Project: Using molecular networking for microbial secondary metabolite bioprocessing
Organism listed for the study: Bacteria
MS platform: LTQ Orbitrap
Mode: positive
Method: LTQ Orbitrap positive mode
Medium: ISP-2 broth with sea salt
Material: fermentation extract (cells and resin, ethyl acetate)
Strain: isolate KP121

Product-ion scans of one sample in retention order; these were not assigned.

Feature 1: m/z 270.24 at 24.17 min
88.076:100 105.877:5 109.102:7 118.116:6 123.894:6 127.987:6 138.989:5 148.877:6 199.215:7 204.000:10 204.085:52 204.169:10 210.760:7 211.151:5 233.226:27 251.200:35 251.236:10 252.132:8 252.232:12 259.853:7 264.104:9 265.905:8

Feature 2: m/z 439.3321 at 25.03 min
112.937:5 144.944:5 180.052:4 201.139:10 204.007:6 204.091:41 204.175:7 207.050:5 213.139:100 214.142:7 222.873:5 246.076:5 252.136:8 264.104:8 265.812:4 265.942:5 265.953:6 273.819:50 284.079:12 327.090:4 418.345:5 421.355:7

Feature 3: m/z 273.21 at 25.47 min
139.112:4 149.096:3 185.117:10 203.127:26 204.088:4 217.143:55 259.190:100

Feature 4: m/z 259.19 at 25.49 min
75.903:2 76.876:1 114.138:1 153.132:2 185.117:10 199.215:3 203.128:30 204.004:3 204.088:15 204.173:4 213.051:2 246.224:1 259.190:100

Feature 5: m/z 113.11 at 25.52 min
52.979:5 67.026:5 67.949:5 96.081:100 113.107:14

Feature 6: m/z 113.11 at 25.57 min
62.989:8 72.087:7 80.952:7 96.081:100 97.070:7 101.118:6 105.876:5 113.107:17

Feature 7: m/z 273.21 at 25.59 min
149.096:3 185.117:9 203.127:22 204.091:6 217.143:54 259.190:100

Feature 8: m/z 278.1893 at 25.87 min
105.070:20 159.104:6 172.112:8 173.120:16 174.127:100 175.131:12 186.127:71 187.131:10 204.093:6 263.166:8

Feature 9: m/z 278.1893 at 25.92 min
105.070:21 159.104:6 172.112:9 173.120:16 174.127:100 186.127:74 187.131:3 187.136:4 204.091:7 263.166:9 273.818:9

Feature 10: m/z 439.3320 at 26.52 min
199.124:9 201.137:7 203.768:5 204.006:10 204.091:50 204.176:11 213.138:100 214.147:87 215.149:11 264.104:10 266.124:6 273.818:64 284.079:11 289.263:15 290.269:6 291.831:6 359.356:6 376.359:5 395.341:40 396.346:9 407.322:6 421.351:15

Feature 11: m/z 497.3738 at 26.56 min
204.005:4 204.090:20 211.123:15 229.134:100 273.819:23 284.080:4 377.317:13 448.257:5

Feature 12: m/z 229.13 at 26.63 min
199.123:5 201.139:11 204.005:3 204.090:17 204.175:3 211.123:100

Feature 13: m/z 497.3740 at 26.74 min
204.090:20 211.123:20 229.134:100 230.137:5 252.140:4 264.104:3 271.180:10 273.818:24 284.079:4 448.247:5 479.363:3

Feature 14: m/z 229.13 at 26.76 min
74.959:4 93.991:4 112.063:5 121.031:5 137.086:5 155.156:5 167.835:4 169.824:5 178.220:6 191.218:5 199.122:5 199.183:5 199.223:7 201.026:4 201.139:14 204.007:7 204.091:42 204.176:6 211.123:100 212.126:7

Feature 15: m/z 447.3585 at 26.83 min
161.108:5 179.118:100 180.121:8 192.138:6 197.129:7 199.186:4 204.090:38 204.175:7 220.975:4 252.125:6 262.953:5 264.104:6 266.219:5 273.819:50 284.078:8 287.354:5 309.066:4 311.294:7 329.294:5 329.310:7 343.853:5 373.100:5

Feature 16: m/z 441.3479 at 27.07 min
147.056:4 164.960:4 180.853:4 199.216:5 201.139:20 204.003:6 204.088:34 204.172:7 213.139:100 214.142:11 231.149:4 252.134:6 264.105:6 267.983:4 273.818:46 284.079:8 317.333:4 329.319:7 372.887:5 373.146:4 402.129:4 423.327:6

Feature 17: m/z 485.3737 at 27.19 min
199.213:4 204.006:5 204.090:22 204.175:4 211.123:16 229.134:100 264.104:4 273.818:28 284.079:4 329.313:4 365.317:4 448.234:5 466.330:6 467.341:4 467.427:4

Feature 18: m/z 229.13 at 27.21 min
50.059:3 54.063:3 65.062:3 68.037:3 93.916:3 104.098:4 122.117:3 137.015:3 140.110:3 161.054:3 163.040:4 199.216:5 201.139:10 204.005:6 204.090:32 204.174:7 211.123:100 219.836:3

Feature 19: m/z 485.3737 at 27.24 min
170.096:3 204.004:3 204.089:17 211.123:23 229.134:100 273.819:24 284.078:5 329.320:4 365.317:3 448.236:4 467.424:4

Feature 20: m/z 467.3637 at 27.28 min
201.139:14 204.005:3 204.090:14 213.139:100 214.142:5 231.150:3 273.050:4 273.819:5 448.257:4

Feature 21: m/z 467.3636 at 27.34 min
201.139:15 204.090:13 213.139:100 214.142:6 231.149:3 273.818:16 448.264:3

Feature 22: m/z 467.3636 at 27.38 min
201.139:16 204.089:16 213.139:100 214.142:13 231.150:5 273.819:19 283.175:5 284.078:3 451.363:25 467.363:29

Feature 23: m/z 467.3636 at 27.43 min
199.219:3 201.139:17 204.005:5 204.090:25 204.174:4 213.139:100 214.142:7 252.137:4 273.819:30 284.078:5 329.323:4 439.143:3 448.244:6 449.207:3

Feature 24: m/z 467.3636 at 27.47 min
199.229:3 201.139:10 204.003:6 204.089:28 204.174:4 213.139:100 214.142:8 241.932:3 252.149:4 272.245:4 272.866:4 272.885:5 272.985:4 273.053:11 273.819:9 283.174:9 284.078:6 308.314:5 329.340:5 448.265:5 451.363:44 467.363:26

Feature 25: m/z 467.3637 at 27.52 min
127.171:5 176.136:5 199.218:5 201.139:15 204.005:8 204.091:44 204.175:8 213.139:100 213.162:5 216.132:5 252.140:5 264.103:9 265.954:6 271.786:5 273.818:57 284.078:7 313.812:5 327.132:5 329.315:7 374.728:5 427.661:5 448.247:11

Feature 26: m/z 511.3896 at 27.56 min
171.214:5 199.222:8 204.004:8 204.088:48 207.907:5 211.122:18 216.986:5 229.133:100 230.137:9 252.141:8 255.149:42 264.104:11 265.849:6 265.870:6 273.818:62 284.078:11 327.200:8 329.326:10 353.828:4 361.928:5 448.250:11 495.387:14

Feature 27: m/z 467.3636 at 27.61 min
133.068:5 175.085:6 197.896:6 199.221:10 201.139:8 204.003:11 204.088:52 204.172:10 213.139:100 231.149:12 239.155:34 240.158:33 251.946:6 265.987:6 269.838:7 273.819:73 284.079:11 354.045:6 378.695:5 422.119:6 448.245:9

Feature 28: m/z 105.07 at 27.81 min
52.791:6 61.470:6 64.832:5 66.146:10 67.006:5 67.357:5 68.455:10 68.679:5 69.842:5 85.224:5 86.337:6 89.181:5 89.524:11 99.784:6 100.884:5 105.070:100

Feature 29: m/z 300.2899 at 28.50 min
204.008:4 204.093:17 204.178:3 264.104:4 273.818:20 282.278:8 283.262:100 284.080:4

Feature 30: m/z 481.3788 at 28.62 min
201.139:9 204.090:4 213.139:100 214.142:12 283.175:8 465.379:8 481.379:11

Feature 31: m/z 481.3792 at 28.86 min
201.139:7 204.090:20 213.139:100 214.142:11 231.150:7 264.106:4 273.818:23 284.078:5 329.305:3 448.223:5

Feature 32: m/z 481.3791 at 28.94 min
201.139:7 204.004:4 204.089:24 204.175:4 213.139:100 214.142:10 231.150:11 264.103:5 265.933:3 273.727:3 273.819:31 284.079:4 329.995:3 417.781:3 448.235:5

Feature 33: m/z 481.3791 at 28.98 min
199.216:5 201.139:5 204.005:4 204.090:26 204.174:5 213.139:100 214.142:12 231.149:8 252.132:6 264.106:6 265.932:3 265.957:3 273.818:32 283.175:38 284.078:6 305.827:3 321.355:4 329.317:3 347.719:3 448.234:7 465.379:68 481.378:22

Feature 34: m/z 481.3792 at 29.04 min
143.942:4 179.917:5 199.216:6 201.139:7 204.003:6 204.088:33 204.172:7 213.139:100 214.142:10 252.131:5 264.105:7 265.958:4 265.989:5 273.818:43 274.005:4 284.080:8 298.151:4 324.047:4 329.314:8 435.105:4 448.234:8 455.543:4

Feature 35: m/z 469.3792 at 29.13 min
201.139:18 204.090:14 213.139:100 214.142:9 231.150:4 252.120:3 273.819:19 448.212:4 451.363:6

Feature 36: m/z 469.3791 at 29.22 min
199.206:3 201.139:20 204.089:17 204.174:4 213.139:100 214.142:6 231.149:4 252.120:3 273.819:21 284.079:4 329.299:3 448.213:4 451.364:7

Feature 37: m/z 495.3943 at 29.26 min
201.139:15 204.091:16 213.139:100 214.142:10 231.149:5 264.104:3 273.818:21 284.078:3

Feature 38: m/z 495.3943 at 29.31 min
201.139:16 204.005:4 204.089:24 204.174:4 213.139:100 214.142:5 252.119:4 265.963:3 272.851:3 272.884:3 272.920:4 273.052:6 273.818:10 284.078:6 329.296:6 334.888:3 373.129:3 448.209:6

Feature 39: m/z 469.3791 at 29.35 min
116.906:5 131.089:6 166.838:5 169.808:5 199.206:7 201.138:15 204.004:8 204.089:41 213.139:100 226.146:4 250.998:5 252.121:6 264.104:8 265.972:5 266.893:6 273.818:54 283.174:7 284.078:10 329.300:10 448.211:10 448.255:5 451.362:17

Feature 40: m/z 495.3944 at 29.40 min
199.207:7 201.138:13 204.003:9 204.087:47 204.172:8 210.104:6 213.139:100 214.143:8 252.122:8 264.104:7 273.818:55 274.095:5 284.077:9 310.937:6 329.300:6 381.403:6 385.120:6 410.993:6 423.060:5 448.217:10 463.436:6 489.517:5

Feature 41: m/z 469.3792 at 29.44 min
148.922:9 199.201:7 201.139:14 204.004:14 204.088:72 204.172:12 213.139:100 229.931:7 231.149:21 251.863:7 252.115:10 264.104:11 266.001:15 273.819:86 273.915:8 284.078:17 329.293:9 333.207:8 415.830:7 448.198:11 451.364:25 452.365:7

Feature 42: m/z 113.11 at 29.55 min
70.064:5 75.038:5 96.081:100 113.107:24

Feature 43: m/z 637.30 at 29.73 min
204.003:4 204.088:18 204.171:4 264.105:4 273.818:26 284.078:4 329.312:4 448.232:5 525.181:8 581.242:100

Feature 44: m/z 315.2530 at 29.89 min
185.117:13 203.128:34 259.190:100

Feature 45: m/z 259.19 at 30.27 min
62.013:1 76.096:1 76.107:1 79.963:1 97.023:1 131.968:1 172.083:1 184.147:1 185.117:13 199.204:1 203.127:33 204.008:2 204.092:11 204.175:2 218.876:1 241.180:2 245.096:2 259.190:100

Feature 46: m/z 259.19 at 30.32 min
63.030:1 81.107:1 108.136:1 109.997:1 118.063:2 122.854:2 123.071:2 133.855:1 138.948:1 177.037:1 184.182:2 185.117:11 199.202:2 203.127:34 204.004:2 204.088:14 204.174:3 222.260:2 229.857:2 251.911:2 252.111:2 259.190:100

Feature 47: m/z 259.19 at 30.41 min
62.036:2 63.032:2 123.890:2 129.123:2 183.894:2 185.117:10 190.016:2 199.214:2 199.915:2 203.127:31 204.006:3 204.091:16 204.175:3 218.047:2 241.178:2 252.131:2 257.010:3 259.190:100

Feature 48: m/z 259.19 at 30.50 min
81.001:2 107.041:2 129.072:2 149.862:2 185.117:14 198.128:2 199.211:4 203.127:32 204.007:4 204.092:23 204.176:3 252.126:4 255.740:2 259.190:100

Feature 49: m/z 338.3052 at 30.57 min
91.098:6 123.856:5 149.132:12 163.149:7 178.148:6 199.203:8 204.005:10 204.090:53 220.025:5 224.859:5 228.282:5 232.997:5 233.226:100 251.236:82 252.116:8 254.247:9 264.103:12 273.817:66 284.077:9 302.238:7 320.294:38 327.296:6

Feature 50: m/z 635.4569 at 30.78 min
199.201:5 204.006:5 204.090:30 204.175:7 252.114:5 261.139:4 263.153:77 264.103:5 264.157:9 273.818:41 284.078:9 329.298:7 334.861:4 355.215:12 367.216:100 368.222:27 369.226:6 448.204:9 531.393:43 532.395:16 578.860:4 635.455:45

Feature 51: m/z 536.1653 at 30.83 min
204.091:12 273.818:14 299.061:60 503.106:66 519.137:100

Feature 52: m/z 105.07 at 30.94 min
62.012:6 83.949:5 85.072:4 95.017:5 105.070:100

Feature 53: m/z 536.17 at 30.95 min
204.088:8 299.061:61 503.106:67 519.137:100

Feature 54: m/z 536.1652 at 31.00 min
204.087:7 273.818:9 299.061:63 503.106:60 519.137:100

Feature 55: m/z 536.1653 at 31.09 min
204.089:5 273.817:6 299.061:68 503.106:69 519.137:100

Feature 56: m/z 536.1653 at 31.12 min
204.088:5 273.818:7 299.061:67 300.061:13 503.106:57 504.107:33 519.137:100 520.138:46

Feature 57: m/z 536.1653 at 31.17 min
204.087:4 273.818:6 281.050:3 299.061:66 503.106:65 519.137:100

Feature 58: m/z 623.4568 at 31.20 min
204.003:8 204.087:36 204.172:8 263.154:78 264.157:11 265.934:5 273.818:42 284.078:8 326.097:5 329.329:5 349.100:4 355.216:16 356.220:5 367.216:100 368.220:34 369.230:5 448.230:5 465.456:5 519.393:82 520.397:24 592.732:5 623.455:52

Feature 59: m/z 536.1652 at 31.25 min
204.087:4 273.818:4 281.050:3 299.061:68 300.061:12 503.106:58 504.107:27 519.137:100 520.138:40

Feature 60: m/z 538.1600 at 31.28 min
204.086:6 273.818:7 299.061:37 300.061:25 301.057:15 504.107:52 505.104:35 520.138:100 521.135:50

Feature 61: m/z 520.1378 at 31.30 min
204.005:3 204.089:19 204.173:4 264.103:3 273.818:23 281.049:5 284.078:5 299.061:57 300.060:54 329.308:4 416.037:3 448.226:5 504.106:100

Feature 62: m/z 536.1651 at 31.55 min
281.050:3 299.061:68 300.061:11 503.106:60 504.107:23 519.137:100 520.138:28

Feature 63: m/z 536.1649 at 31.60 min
281.050:3 299.061:68 300.061:9 503.106:61 504.107:19 519.137:100 520.138:23
